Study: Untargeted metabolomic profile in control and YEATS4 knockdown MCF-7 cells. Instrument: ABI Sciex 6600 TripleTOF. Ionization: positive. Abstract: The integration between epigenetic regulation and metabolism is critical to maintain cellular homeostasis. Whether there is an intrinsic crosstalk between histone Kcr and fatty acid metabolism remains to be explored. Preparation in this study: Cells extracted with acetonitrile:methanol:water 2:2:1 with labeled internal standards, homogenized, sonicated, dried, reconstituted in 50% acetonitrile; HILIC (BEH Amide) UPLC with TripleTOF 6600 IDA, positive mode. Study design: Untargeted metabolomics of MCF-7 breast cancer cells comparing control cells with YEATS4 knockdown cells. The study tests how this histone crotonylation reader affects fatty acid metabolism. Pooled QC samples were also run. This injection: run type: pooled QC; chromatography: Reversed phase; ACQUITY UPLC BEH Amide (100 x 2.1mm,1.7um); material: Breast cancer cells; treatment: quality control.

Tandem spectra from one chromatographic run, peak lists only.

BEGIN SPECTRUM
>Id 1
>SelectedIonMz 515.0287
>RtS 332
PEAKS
104.997(17)
187.003(73)
269.010(100)
END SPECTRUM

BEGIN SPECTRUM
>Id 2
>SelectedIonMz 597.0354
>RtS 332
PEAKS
104.995(4)
187.003(16)
269.010(100)
351.016(2)
433.022(4)
END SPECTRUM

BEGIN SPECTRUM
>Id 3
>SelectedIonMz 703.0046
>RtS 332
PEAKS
104.995(2)
128.958(12)
187.001(4)
269.008(4)
292.972(100)
374.977(42)
456.989(34)
538.996(16)
621.000(2)
644.958(2)
END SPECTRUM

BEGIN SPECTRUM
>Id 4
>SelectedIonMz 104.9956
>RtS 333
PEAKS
40.961(86)
42.008(86)
44.051(86)
45.036(86)
45.945(86)
46.956(86)
47.906(86)
48.985(86)
50.908(100)
74.975(100)
END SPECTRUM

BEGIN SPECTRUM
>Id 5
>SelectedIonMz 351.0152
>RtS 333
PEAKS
104.996(100)
187.003(12)
END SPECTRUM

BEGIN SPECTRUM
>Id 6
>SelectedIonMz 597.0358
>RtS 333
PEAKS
104.996(9)
187.003(16)
269.010(100)
351.016(2)
433.021(4)
END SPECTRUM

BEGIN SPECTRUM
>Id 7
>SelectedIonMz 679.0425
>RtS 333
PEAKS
104.995(2)
187.003(4)
269.010(100)
351.013(10)
433.021(54)
515.029(7)
END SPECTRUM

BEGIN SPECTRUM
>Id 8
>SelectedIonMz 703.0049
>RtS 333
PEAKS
128.956(14)
186.999(4)
269.010(11)
292.972(100)
374.977(41)
433.019(5)
456.982(37)
538.989(16)
END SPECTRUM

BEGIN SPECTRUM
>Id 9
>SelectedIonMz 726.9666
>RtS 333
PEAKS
128.956(20)
269.010(10)
292.970(72)
316.932(29)
374.977(20)
398.942(56)
456.985(23)
480.944(100)
562.957(55)
644.950(17)
END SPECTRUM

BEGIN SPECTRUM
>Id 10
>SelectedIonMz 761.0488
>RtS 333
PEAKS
104.995(3)
187.001(5)
269.007(65)
351.013(11)
433.021(100)
515.029(65)
597.039(3)
END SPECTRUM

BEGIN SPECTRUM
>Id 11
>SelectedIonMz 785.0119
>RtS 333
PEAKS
128.958(5)
187.001(4)
269.007(13)
292.970(38)
374.979(31)
433.016(8)
456.982(64)
538.992(100)
620.996(39)
703.017(6)
END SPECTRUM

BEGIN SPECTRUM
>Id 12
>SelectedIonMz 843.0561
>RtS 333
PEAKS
269.007(12)
351.016(5)
433.021(41)
515.026(100)
597.042(10)
679.034(5)
END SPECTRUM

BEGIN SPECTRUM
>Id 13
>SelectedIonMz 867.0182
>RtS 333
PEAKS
269.007(11)
292.972(9)
374.979(13)
433.019(6)
456.985(23)
515.029(12)
538.992(97)
620.996(100)
703.006(67)
785.008(19)
END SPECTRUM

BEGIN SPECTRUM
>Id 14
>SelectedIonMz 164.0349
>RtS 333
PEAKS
62.984(100)
120.008(6)
END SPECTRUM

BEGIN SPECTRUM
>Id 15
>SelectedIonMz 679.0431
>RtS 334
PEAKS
187.001(5)
269.010(100)
351.016(13)
433.021(53)
515.029(7)
END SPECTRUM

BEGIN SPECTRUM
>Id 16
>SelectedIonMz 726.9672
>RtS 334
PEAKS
128.958(12)
187.003(15)
269.010(100)
316.932(23)
351.010(13)
398.937(45)
433.021(52)
480.944(87)
562.953(61)
644.957(15)
END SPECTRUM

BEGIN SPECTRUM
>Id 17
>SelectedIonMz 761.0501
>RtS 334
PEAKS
187.001(4)
269.007(60)
351.013(9)
433.021(100)
515.026(54)
597.039(3)
END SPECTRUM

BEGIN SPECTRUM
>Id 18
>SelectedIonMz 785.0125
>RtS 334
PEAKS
128.956(6)
186.999(5)
269.007(14)
292.970(40)
374.977(34)
433.024(8)
456.982(65)
538.992(100)
620.996(40)
703.009(7)
END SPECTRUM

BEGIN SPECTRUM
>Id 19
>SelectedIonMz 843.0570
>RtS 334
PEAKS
269.010(10)
351.021(3)
433.021(37)
515.029(100)
597.042(10)
679.045(3)
END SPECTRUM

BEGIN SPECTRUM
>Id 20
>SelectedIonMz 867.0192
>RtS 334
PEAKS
269.010(14)
292.972(10)
374.979(13)
433.019(6)
456.982(28)
515.029(13)
538.989(88)
621.000(100)
703.002(69)
785.012(21)
END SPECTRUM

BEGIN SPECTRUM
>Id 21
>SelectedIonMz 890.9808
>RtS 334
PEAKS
187.001(10)
269.005(28)
538.986(24)
562.953(24)
620.989(25)
644.961(79)
703.006(22)
726.965(100)
767.969(20)
808.975(47)
END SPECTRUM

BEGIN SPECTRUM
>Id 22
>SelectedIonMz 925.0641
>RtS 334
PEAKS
269.007(9)
351.013(3)
433.024(45)
515.026(100)
597.036(75)
679.045(41)
761.049(14)
843.051(5)
END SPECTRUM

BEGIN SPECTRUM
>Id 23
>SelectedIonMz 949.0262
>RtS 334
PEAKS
269.014(10)
433.021(6)
456.979(7)
515.023(8)
538.989(23)
620.996(64)
703.002(90)
785.008(100)
867.017(41)
949.025(4)
END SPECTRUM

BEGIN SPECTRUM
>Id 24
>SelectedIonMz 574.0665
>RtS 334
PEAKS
128.956(2)
164.032(74)
187.003(3)
246.043(17)
269.010(5)
306.000(3)
316.930(4)
328.046(100)
350.029(2)
388.006(2)
END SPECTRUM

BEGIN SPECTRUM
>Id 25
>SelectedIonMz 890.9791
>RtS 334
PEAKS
269.007(21)
328.046(8)
398.934(6)
480.941(12)
562.946(29)
644.957(85)
685.947(13)
726.968(100)
767.965(25)
808.975(59)
END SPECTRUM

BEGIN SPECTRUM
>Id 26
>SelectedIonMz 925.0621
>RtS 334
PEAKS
269.007(9)
433.018(39)
515.026(100)
597.032(67)
679.041(43)
726.968(3)
761.060(14)
843.047(6)
END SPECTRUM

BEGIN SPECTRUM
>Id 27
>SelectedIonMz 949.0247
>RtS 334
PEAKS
269.010(11)
433.015(5)
456.982(7)
515.026(6)
538.989(18)
597.039(5)
620.996(46)
703.002(79)
785.012(100)
867.020(37)
END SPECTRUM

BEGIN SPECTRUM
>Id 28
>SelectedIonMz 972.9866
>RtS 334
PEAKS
269.007(25)
620.992(25)
644.957(28)
702.998(24)
726.964(61)
785.012(39)
808.967(100)
849.965(31)
867.012(16)
890.978(84)
END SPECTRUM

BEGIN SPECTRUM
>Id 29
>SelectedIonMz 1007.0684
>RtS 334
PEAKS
269.007(7)
433.021(13)
515.029(86)
597.028(28)
679.041(100)
761.048(35)
808.967(4)
843.055(58)
849.969(3)
925.067(8)
END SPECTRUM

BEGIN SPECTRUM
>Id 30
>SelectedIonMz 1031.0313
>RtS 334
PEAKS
269.010(13)
515.035(9)
620.989(10)
679.045(9)
703.002(42)
785.008(73)
843.047(7)
867.016(100)
949.024(58)
1031.025(10)
END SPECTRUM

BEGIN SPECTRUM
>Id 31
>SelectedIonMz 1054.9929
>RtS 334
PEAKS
269.003(14)
726.961(15)
808.983(27)
849.969(13)
867.016(16)
890.974(72)
931.979(29)
949.020(11)
972.985(100)
1013.993(14)
END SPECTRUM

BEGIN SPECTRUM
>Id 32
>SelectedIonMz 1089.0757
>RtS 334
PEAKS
433.024(11)
515.029(32)
597.035(45)
679.034(44)
761.048(95)
843.059(100)
890.982(14)
925.063(71)
972.994(15)
1007.064(15)
END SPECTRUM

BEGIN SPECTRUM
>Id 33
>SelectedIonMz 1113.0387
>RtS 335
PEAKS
269.005(10)
433.018(10)
515.019(10)
761.041(12)
785.016(30)
843.047(10)
867.020(48)
949.016(100)
1031.034(55)
1113.030(18)
END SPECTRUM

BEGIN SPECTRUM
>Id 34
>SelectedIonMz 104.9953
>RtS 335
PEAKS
42.033(86)
51.981(100)
53.072(86)
55.081(86)
56.918(86)
57.072(86)
57.892(86)
59.063(86)
60.075(100)
85.912(100)
END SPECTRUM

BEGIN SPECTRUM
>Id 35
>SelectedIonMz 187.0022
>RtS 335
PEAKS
104.994(100)
END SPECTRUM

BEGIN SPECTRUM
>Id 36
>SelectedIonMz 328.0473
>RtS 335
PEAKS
62.982(12)
120.006(49)
164.034(100)
END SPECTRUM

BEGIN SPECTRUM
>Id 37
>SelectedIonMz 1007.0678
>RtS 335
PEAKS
128.958(2)
269.005(5)
433.021(15)
515.026(76)
597.032(25)
679.041(100)
761.044(30)
843.051(68)
925.054(6)
1007.068(3)
END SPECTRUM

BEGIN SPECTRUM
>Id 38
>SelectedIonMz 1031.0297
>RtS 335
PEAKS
269.005(13)
433.018(9)
515.019(12)
538.982(7)
620.992(13)
679.045(13)
703.005(32)
785.016(71)
867.016(100)
949.020(46)
END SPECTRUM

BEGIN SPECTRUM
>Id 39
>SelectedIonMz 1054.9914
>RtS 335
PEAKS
269.007(18)
726.968(16)
785.016(16)
808.971(35)
849.973(16)
867.004(17)
890.974(88)
931.979(38)
972.981(100)
1054.989(33)
END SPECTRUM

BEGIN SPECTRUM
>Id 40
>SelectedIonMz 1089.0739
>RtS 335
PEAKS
269.005(9)
433.018(15)
515.023(41)
597.028(42)
679.037(45)
761.044(100)
843.055(87)
925.063(73)
972.990(10)
1007.064(18)
END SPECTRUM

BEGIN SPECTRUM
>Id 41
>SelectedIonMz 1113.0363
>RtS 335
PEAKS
515.032(11)
620.992(9)
703.009(11)
761.044(8)
785.012(31)
843.059(9)
867.020(53)
949.020(100)
1031.038(48)
1113.049(17)
END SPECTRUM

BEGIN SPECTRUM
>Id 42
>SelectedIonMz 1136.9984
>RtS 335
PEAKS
808.959(12)
890.978(33)
931.970(12)
949.024(18)
973.003(69)
1013.984(24)
1054.998(100)
1055.468(13)
1095.992(20)
1137.004(49)
END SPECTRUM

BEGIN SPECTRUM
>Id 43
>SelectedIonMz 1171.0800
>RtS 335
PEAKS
515.032(19)
597.032(12)
679.045(29)
761.041(19)
843.043(100)
925.063(46)
972.981(10)
1007.068(78)
1055.003(16)
1089.085(11)
END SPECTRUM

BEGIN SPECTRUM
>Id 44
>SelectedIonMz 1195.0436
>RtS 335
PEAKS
433.024(8)
515.029(9)
785.004(8)
843.055(10)
867.012(25)
949.007(38)
1007.073(8)
1031.025(100)
1113.035(45)
1195.047(10)
END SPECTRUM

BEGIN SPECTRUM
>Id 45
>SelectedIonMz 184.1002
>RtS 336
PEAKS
43.917(43)
45.954(43)
46.055(43)
48.900(43)
49.904(43)
58.073(50)
60.961(50)
102.095(100)
103.080(50)
125.026(100)
END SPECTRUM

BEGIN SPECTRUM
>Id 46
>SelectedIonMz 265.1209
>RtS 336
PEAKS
42.035(2)
81.046(13)
122.075(100)
144.050(20)
END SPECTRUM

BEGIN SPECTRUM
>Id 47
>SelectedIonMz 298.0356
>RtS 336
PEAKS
122.073(9)
134.023(100)
144.052(3)
END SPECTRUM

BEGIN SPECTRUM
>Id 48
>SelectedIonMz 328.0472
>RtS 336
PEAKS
62.982(11)
120.005(42)
134.023(4)
164.032(100)
END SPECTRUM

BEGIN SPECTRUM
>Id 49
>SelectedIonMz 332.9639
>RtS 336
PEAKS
120.003(4)
128.956(100)
164.036(9)
END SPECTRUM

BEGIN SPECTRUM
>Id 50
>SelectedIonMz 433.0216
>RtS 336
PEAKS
104.995(100)
187.001(93)
269.008(4)
END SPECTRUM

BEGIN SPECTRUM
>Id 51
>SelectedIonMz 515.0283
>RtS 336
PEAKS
104.995(20)
187.003(80)
269.010(100)
END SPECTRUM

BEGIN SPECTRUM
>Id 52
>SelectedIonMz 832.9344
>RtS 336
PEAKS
128.956(20)
269.015(4)
292.972(100)
374.971(10)
456.983(6)
504.900(10)
586.905(27)
668.918(58)
709.921(7)
750.930(27)
END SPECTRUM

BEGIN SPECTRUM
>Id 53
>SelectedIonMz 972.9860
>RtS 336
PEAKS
269.005(15)
562.954(8)
644.958(29)
726.966(59)
767.962(8)
808.968(100)
849.974(29)
890.975(74)
931.984(7)
972.978(12)
END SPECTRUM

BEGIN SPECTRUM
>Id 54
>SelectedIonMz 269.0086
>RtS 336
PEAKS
104.997(100)
END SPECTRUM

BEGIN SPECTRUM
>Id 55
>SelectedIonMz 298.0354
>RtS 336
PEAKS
104.997(100)
134.021(76)
END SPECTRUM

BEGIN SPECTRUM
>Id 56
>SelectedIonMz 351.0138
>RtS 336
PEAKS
104.995(100)
187.001(10)
END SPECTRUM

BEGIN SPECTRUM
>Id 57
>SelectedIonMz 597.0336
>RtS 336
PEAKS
104.997(3)
187.001(17)
269.010(100)
351.016(3)
433.022(4)
END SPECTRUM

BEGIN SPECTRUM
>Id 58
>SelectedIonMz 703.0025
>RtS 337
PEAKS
104.995(2)
128.956(9)
186.999(3)
269.008(4)
292.972(100)
374.980(40)
456.983(40)
538.986(15)
END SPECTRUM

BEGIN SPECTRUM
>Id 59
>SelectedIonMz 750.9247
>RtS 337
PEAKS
128.955(22)
269.015(4)
292.967(100)
374.977(59)
422.905(9)
456.983(20)
504.896(39)
538.993(15)
586.908(61)
668.921(19)
END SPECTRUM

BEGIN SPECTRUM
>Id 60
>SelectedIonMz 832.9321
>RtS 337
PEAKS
128.956(5)
269.008(5)
292.970(3)
422.896(6)
504.912(18)
586.918(69)
668.914(100)
709.921(11)
750.933(74)
791.931(4)
END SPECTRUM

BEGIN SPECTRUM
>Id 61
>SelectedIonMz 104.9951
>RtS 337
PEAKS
41.947(86)
44.050(86)
45.033(86)
46.042(86)
47.029(100)
56.040(86)
59.069(100)
59.917(86)
61.082(86)
92.077(100)
END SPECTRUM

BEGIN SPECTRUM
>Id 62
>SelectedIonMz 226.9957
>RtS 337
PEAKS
62.984(100)
END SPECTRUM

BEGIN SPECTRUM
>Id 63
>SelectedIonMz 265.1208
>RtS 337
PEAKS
81.046(9)
122.075(100)
144.054(15)
END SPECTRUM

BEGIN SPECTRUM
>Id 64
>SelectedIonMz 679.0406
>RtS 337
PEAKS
128.953(3)
187.001(15)
269.008(100)
351.014(16)
433.017(69)
515.027(12)
END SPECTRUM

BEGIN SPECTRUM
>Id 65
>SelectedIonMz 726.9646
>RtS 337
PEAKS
128.955(13)
187.001(5)
269.008(46)
316.936(28)
398.943(40)
433.020(19)
480.948(100)
515.024(8)
562.948(78)
644.959(17)
END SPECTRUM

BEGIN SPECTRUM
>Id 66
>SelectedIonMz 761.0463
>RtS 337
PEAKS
128.957(11)
187.003(10)
269.006(79)
351.022(11)
398.935(5)
433.017(100)
480.942(12)
515.031(67)
562.955(9)
597.030(10)
END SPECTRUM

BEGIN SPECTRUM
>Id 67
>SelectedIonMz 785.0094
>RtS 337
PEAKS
128.958(11)
269.010(7)
292.968(35)
374.986(28)
433.014(4)
456.980(71)
515.031(4)
538.990(100)
620.998(52)
703.007(10)
END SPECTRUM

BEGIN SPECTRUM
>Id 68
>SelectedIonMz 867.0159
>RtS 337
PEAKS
128.953(8)
292.973(14)
374.975(12)
456.980(32)
480.942(4)
538.987(69)
620.998(100)
644.973(5)
703.007(72)
784.998(25)
END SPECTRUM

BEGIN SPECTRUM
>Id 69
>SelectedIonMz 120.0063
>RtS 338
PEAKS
46.030(2)
56.051(100)
57.036(21)
58.067(13)
59.077(4)
60.083(4)
74.064(19)
102.095(12)
END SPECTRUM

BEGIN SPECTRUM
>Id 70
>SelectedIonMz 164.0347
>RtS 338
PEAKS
62.983(100)
END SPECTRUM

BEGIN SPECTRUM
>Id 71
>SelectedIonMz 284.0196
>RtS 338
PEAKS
120.006(100)
END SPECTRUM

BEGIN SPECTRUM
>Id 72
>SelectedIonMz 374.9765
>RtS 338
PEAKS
128.957(100)
END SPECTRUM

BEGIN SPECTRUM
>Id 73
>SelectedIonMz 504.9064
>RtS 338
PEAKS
123.043(5)
128.955(30)
234.925(5)
250.957(10)
259.038(5)
284.100(5)
292.978(5)
340.895(100)
382.991(5)
422.908(16)
END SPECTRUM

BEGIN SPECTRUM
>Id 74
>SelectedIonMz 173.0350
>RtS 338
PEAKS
45.964(29)
49.020(29)
51.041(29)
51.971(29)
54.930(33)
55.054(29)
70.013(33)
95.903(67)
141.165(33)
173.035(100)
END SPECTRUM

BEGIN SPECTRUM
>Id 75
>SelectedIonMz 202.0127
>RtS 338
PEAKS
120.006(100)
END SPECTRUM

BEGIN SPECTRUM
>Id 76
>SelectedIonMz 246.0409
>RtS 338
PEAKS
62.984(65)
120.006(100)
164.034(45)
END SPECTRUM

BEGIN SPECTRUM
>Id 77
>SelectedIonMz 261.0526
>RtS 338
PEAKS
62.981(27)
120.005(100)
164.034(83)
END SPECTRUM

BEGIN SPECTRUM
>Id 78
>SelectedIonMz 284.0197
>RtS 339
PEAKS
120.006(100)
END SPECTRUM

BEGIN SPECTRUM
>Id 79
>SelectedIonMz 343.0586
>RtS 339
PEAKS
62.982(7)
120.006(51)
164.034(100)
END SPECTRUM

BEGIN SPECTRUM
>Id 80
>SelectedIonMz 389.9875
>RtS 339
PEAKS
120.012(3)
128.958(100)
164.036(8)
239.005(4)
END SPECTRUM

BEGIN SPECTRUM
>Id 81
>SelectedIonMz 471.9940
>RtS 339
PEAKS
120.008(4)
128.958(100)
144.925(2)
152.016(2)
164.011(2)
171.935(2)
234.921(2)
292.977(4)
307.990(9)
375.012(4)
END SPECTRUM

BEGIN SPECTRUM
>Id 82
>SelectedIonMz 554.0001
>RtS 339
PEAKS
75.950(11)
120.011(11)
128.955(61)
292.975(22)
307.978(100)
329.961(17)
331.945(42)
332.947(28)
385.955(36)
429.960(28)
END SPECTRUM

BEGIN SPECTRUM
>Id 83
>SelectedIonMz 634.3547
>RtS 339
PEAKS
128.957(1)
398.224(1)
468.954(1)
617.336(1)
634.359(100)
END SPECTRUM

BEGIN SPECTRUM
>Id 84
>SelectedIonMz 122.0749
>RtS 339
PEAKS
42.035(100)
52.021(4)
54.036(31)
78.041(3)
80.052(5)
81.046(23)
122.072(3)
END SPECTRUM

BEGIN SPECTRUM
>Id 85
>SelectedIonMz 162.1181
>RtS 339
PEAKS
43.019(98)
44.050(6)
57.035(22)
58.067(17)
59.073(11)
60.082(100)
85.031(94)
102.094(68)
103.040(80)
162.117(19)
END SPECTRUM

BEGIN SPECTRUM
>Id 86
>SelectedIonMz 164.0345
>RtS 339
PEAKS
43.017(4)
57.035(4)
58.066(6)
60.082(32)
62.982(100)
81.048(4)
85.030(27)
102.092(20)
103.042(28)
162.116(4)
END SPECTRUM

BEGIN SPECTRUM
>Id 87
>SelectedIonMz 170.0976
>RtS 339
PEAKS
56.051(12)
68.052(9)
81.046(10)
83.062(57)
95.064(3)
96.071(26)
97.077(16)
109.079(14)
124.089(100)
125.073(3)
END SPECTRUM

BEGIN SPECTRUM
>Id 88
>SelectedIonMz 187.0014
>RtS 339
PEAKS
56.051(8)
68.055(8)
81.048(16)
83.060(56)
86.981(8)
96.071(25)
97.079(12)
104.992(51)
109.081(12)
124.091(100)
END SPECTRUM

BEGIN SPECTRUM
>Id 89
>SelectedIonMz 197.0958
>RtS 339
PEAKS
42.032(33)
46.069(29)
61.999(29)
81.047(100)
83.062(67)
95.057(33)
122.080(33)
132.958(33)
152.075(67)
197.098(33)
END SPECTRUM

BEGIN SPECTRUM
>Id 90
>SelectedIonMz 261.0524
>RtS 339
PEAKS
62.982(27)
69.073(3)
84.046(3)
86.102(5)
120.005(100)
164.034(91)
214.765(3)
END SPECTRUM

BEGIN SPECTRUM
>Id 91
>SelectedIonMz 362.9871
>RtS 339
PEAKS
61.956(2)
62.984(4)
120.008(11)
128.955(100)
164.038(4)
165.013(2)
173.044(2)
265.974(4)
266.116(2)
346.128(4)
END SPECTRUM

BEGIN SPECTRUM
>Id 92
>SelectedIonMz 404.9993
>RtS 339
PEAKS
128.957(100)
307.990(3)
322.984(3)
369.238(3)
375.127(3)
END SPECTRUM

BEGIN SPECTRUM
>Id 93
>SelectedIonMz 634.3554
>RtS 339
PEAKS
617.325(1)
634.362(100)
END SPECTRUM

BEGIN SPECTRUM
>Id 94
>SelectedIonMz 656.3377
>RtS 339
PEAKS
164.036(2)
468.945(2)
634.359(84)
656.343(100)
END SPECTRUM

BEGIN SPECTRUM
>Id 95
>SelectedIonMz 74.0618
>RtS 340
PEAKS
41.029(43)
42.035(100)
43.008(43)
43.701(50)
44.051(50)
46.847(50)
56.050(50)
57.612(50)
60.129(50)
62.565(50)
END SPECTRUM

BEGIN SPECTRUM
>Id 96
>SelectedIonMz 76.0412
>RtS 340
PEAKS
40.957(8)
42.008(35)
43.006(100)
45.946(8)
47.012(27)
54.011(18)
57.020(8)
58.065(8)
59.013(18)
67.727(9)
END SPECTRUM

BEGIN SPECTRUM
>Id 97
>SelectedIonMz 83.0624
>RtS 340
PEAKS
40.917(3)
42.036(100)
42.924(3)
43.044(8)
54.035(8)
56.052(16)
58.055(4)
66.038(4)
77.875(4)
83.063(8)
END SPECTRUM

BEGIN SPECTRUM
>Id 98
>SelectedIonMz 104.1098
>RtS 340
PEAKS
42.035(3)
43.019(6)
43.920(3)
44.048(29)
45.033(58)
46.906(3)
58.065(59)
59.074(9)
60.081(100)
104.110(12)
END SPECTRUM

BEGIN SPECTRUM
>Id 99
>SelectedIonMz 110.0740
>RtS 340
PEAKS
56.052(100)
58.070(25)
60.083(50)
60.977(25)
66.037(50)
69.045(25)
81.051(50)
82.053(100)
83.069(25)
93.048(100)
END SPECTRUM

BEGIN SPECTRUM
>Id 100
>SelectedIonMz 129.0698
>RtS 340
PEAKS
43.041(2)
56.051(24)
61.975(7)
66.037(8)
83.062(100)
84.965(8)
END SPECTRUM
